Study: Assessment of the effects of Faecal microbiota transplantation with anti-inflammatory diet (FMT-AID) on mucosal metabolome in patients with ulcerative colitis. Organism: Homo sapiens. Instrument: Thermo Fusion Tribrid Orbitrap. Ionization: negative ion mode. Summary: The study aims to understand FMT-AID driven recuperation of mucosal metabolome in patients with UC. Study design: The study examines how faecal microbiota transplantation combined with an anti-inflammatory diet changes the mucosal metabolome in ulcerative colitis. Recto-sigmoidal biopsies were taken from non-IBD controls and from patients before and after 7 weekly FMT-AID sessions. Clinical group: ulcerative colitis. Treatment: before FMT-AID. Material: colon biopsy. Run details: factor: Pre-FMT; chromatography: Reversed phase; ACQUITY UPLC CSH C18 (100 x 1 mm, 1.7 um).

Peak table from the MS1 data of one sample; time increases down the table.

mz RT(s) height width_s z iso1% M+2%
529.2811 671 1.3e5 12 1 30 -
130.9440 673 1.7e6 36 - - -
333.2565 673 1.0e6 101 1 19 2
281.2488 673 2.2e5 12 1 18 -
473.2828 673 1.5e5 78 1 30 -
293.1795 673 1.1e5 123 - - -
265.1481 674 2.3e6 137 1 13 5
528.3097 674 2.2e6 9 1 29 5
513.2753 674 2.4e5 87 1 23 -
566.3464 676 6.7e5 9 1 29 5
748.5293 676 2.6e5 21 1 45 13
518.3618 676 1.1e5 12 1 28 -
478.2941 678 3.4e6 9 1 26 4
100.9334 678 1.6e6 21 - - -
115.9205 678 1.5e6 25 - - -
695.4279 678 1.1e6 9 1 44 11
403.3066 678 4.1e5 12 1 24 -
722.5135 678 3.0e5 28 1 42 9
393.2779 678 2.7e5 12 1 21 31
309.1746 678 1.3e5 126 - - -
130.9440 680 1.6e6 27 - - -
693.4125 680 2.7e5 11 1 41 -
91.0035 682 3.7e6 11 - - -
297.2437 682 1.1e5 11 - - -
572.4817 683 1.2e5 43 1 34 -
91.0035 685 4.0e6 14 - - -
331.2644 685 4.3e5 12 1 23 3
271.2280 685 3.4e5 11 1 18 -
436.2835 689 1.6e6 11 1 22 3
419.3016 689 4.0e5 9 1 22 -
301.2174 689 2.8e5 9 1 21 -
115.9205 691 1.3e6 20 - - -
466.2940 691 1.2e5 11 1 23 -
91.0035 692 3.7e6 9 - - -
327.2542 692 2.5e5 11 1 21 -
804.5771 694 2.2e5 64 1 46 14
526.3516 694 1.5e5 9 1 24 -
504.3098 694 1.3e5 12 1 28 -
391.2257 694 1.1e5 117 - - -
582.5105 696 9.2e5 28 1 38 -
417.2413 696 1.4e5 116 - - -
584.5271 698 2.2e5 20 1 40 8
91.0035 699 4.0e6 34 - - -
462.2992 701 3.8e5 12 1 27 4
112.9855 703 9.8e5 12 - - -
480.3097 703 1.8e5 14 1 24 -
146.9232 705 1.1e5 21 - - -
826.5611 707 3.2e5 28 1 50 12
802.5611 708 3.6e5 27 1 44 -
524.2995 708 3.4e5 66 1 27 5
599.3206 708 1.8e5 39 1 30 7
116.9283 710 1.2e6 133 - - -
192.9288 710 2.0e5 48 - - -
174.9560 712 2.0e6 75 - - -
304.9142 715 2.0e5 37 - - -
130.9440 717 2.4e6 23 1 1 3
115.9205 717 2.3e6 25 - - -
101.9336 717 2.8e5 43 1 5 -
99.9256 717 1.5e5 55 - - -
128.9496 717 1.2e5 44 - - -
100.9334 719 2.2e6 23 - - -
131.9442 719 2.9e5 43 1 8 -
180.8620 719 1.6e5 12 - - -
178.8650 719 1.3e5 12 - - -
136.8721 719 1.2e5 12 - - -
116.9284 721 1.5e6 12 - - -
132.9233 721 4.5e5 48 - - -
170.8332 721 2.9e5 14 1 6 49
168.8362 721 1.8e5 14 - - -
113.9261 721 1.2e5 41 - - -
116.9207 723 2.7e5 48 - - -
378.9185 723 1.5e5 37 1 8 -
372.9016 723 1.1e5 34 - - -
116.9283 728 1.7e6 14 - - -
115.9205 730 2.0e6 27 - - -
112.9855 730 1.5e6 12 - - -
91.0035 731 4.5e6 11 - - -
232.0594 731 2.5e5 28 2 20 -
215.9218 731 1.1e5 30 - - -
112.9855 737 1.4e6 9 - - -
130.9440 739 1.6e6 21 - - -
100.9334 739 1.5e6 23 - - -
89.0242 739 8.6e5 94 - - -
91.0035 740 4.7e6 11 - - -
102.9566 742 1.6e5 87 - - -
116.9283 744 1.7e6 21 - - -
89.0242 746 1.0e6 7 - - -
110.9756 747 1.5e5 78 - - -
164.9272 751 1.7e5 87 - - -
221.9469 753 4.0e5 77 1 2 -
91.0035 762 5.0e6 25 - - -
134.8945 763 1.2e5 68 - - -
174.9560 771 1.1e6 50 - - -
91.0035 779 5.2e6 11 - - -
116.9284 788 1.4e6 12 - - -
112.9855 788 1.1e6 11 - - -
91.0035 792 5.1e6 11 - - -
91.0035 795 5.0e6 9 - - -
91.0035 801 5.2e6 7 - - -
112.9855 801 1.1e6 11 - - -
91.0035 812 5.1e6 7 - - -
91.0035 815 5.2e6 7 - - -
91.0035 819 5.1e6 9 - - -
91.0035 828 5.2e6 18 - - -
89.0243 829 1.6e6 7 - - -
